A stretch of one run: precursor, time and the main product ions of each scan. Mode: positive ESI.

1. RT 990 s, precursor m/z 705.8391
very strong [over 60%] at m/z 612.3098 409.0275.
strong [25 to 60%] at m/z 679.4453 612.8666 554.7614 487.1720 467.0802 447.0664 408.4593 388.9229.

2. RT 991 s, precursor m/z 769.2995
very strong [over 60%] at m/z 533.2356 532.2014.
strong [25 to 60%] at m/z 767.5542 685.2097 656.8669 632.3054 620.2643 446.0844 386.9782 379.1467.

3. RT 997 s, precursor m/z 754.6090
very strong [over 60%] at m/z 750.3375 742.4595 737.4510 679.3198 627.7815 626.8970 531.2275 524.2405 495.0736 424.0706.

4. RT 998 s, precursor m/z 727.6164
very strong [over 60%] at m/z 699.4454.
strong [25 to 60%] at m/z 700.3940.
medium [5 to 25%] at m/z 701.3627 671.4843 346.9933.
weak [up to 5%] at m/z 672.4340 629.2709 559.2556 476.1372 403.0728.

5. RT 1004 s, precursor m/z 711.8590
very strong [over 60%] at m/z 683.4228.
strong [25 to 60%] at m/z 684.3879.
medium [5 to 25%] at m/z 685.2991 403.0026 346.9846.
weak [up to 5%] at m/z 685.4814 620.2719 318.9168.

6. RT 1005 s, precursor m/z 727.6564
very strong [over 60%] at m/z 699.4208.
strong [25 to 60%] at m/z 700.3784.
medium [5 to 25%] at m/z 725.7580 701.4761 347.0244.
weak [up to 5%] at m/z 725.3994 672.3967 671.3215 559.2490 403.0417.

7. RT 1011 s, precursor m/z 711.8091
very strong [over 60%] at m/z 683.4218.
strong [25 to 60%] at m/z 684.4023.
medium [5 to 25%] at m/z 668.3525 665.3193 596.0219 457.0531 448.0956 433.0716 346.9230 319.0215.

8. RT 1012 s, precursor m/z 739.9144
very strong [over 60%] at m/z 721.6781 712.9845 625.3932 604.3031 560.4738 558.2990 547.7081 547.2643 503.1888 488.1386.

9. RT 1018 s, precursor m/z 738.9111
very strong [over 60%] at m/z 558.3943.
strong [25 to 60%] at m/z 657.1624 559.3457 554.2705 276.1913.
medium [5 to 25%] at m/z 655.1278 576.4191 547.2672 545.2931 277.0856.

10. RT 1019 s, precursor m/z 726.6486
very strong [over 60%] at m/z 699.4796 632.8583 548.2092 381.7410.
strong [25 to 60%] at m/z 690.8993 644.7641 594.7092 583.2371 501.9683 438.5222.

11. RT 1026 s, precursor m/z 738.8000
very strong [over 60%] at m/z 558.4189.
strong [25 to 60%] at m/z 576.3746 560.4037 559.3743 276.1053.
medium [5 to 25%] at m/z 577.3787 561.4330 300.0792 277.1231 259.1242.

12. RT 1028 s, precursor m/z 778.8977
very strong [over 60%] at m/z 496.0438.
strong [25 to 60%] at m/z 760.4697 687.8347 681.3036 617.4981 616.3766 600.3344 598.4365 524.2720 506.1469.

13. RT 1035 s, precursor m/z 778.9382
very strong [over 60%] at m/z 760.3981 598.4032 524.1163 496.1949.
strong [25 to 60%] at m/z 761.5459 694.5859 616.4315 599.3209 506.1959 395.0230.

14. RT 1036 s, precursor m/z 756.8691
very strong [over 60%] at m/z 738.4940.
strong [25 to 60%] at m/z 739.5378 576.4597.
medium [5 to 25%] at m/z 577.3914 558.3768.
weak [up to 5%] at m/z 737.5137 559.3715.

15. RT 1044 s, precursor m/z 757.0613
very strong [over 60%] at m/z 738.5195.
strong [25 to 60%] at m/z 739.5299.
medium [5 to 25%] at m/z 740.4896 577.3884 576.3730.
weak [up to 5%] at m/z 737.4760 674.1481 576.5372 558.4528 499.9908.

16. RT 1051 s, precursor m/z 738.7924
very strong [over 60%] at m/z 558.3702.
strong [25 to 60%] at m/z 559.4209 276.1059.
medium [5 to 25%] at m/z 577.3417 576.3682 560.4166 396.0790 295.0530 294.2311 259.1516.

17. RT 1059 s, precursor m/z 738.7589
very strong [over 60%] at m/z 558.2860.
strong [25 to 60%] at m/z 560.3500 559.4236 558.5386 396.1262 276.0156.
medium [5 to 25%] at m/z 692.8655 655.2546 590.6498 576.3737.

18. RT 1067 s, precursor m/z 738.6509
very strong [over 60%] at m/z 576.5133 559.3992 558.2877.
strong [25 to 60%] at m/z 714.4698 702.3663.
medium [5 to 25%] at m/z 687.5311 673.8041 566.8967 510.3343 293.9597.

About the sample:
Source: Fungi
Mass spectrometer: amaZon X
Preparation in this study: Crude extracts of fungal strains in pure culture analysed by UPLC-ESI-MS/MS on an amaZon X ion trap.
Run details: method: UPLC-ESI-MS/MS, amaZon X; setting: root endosphere isolate; material: crude extract of pure fungal culture
Study: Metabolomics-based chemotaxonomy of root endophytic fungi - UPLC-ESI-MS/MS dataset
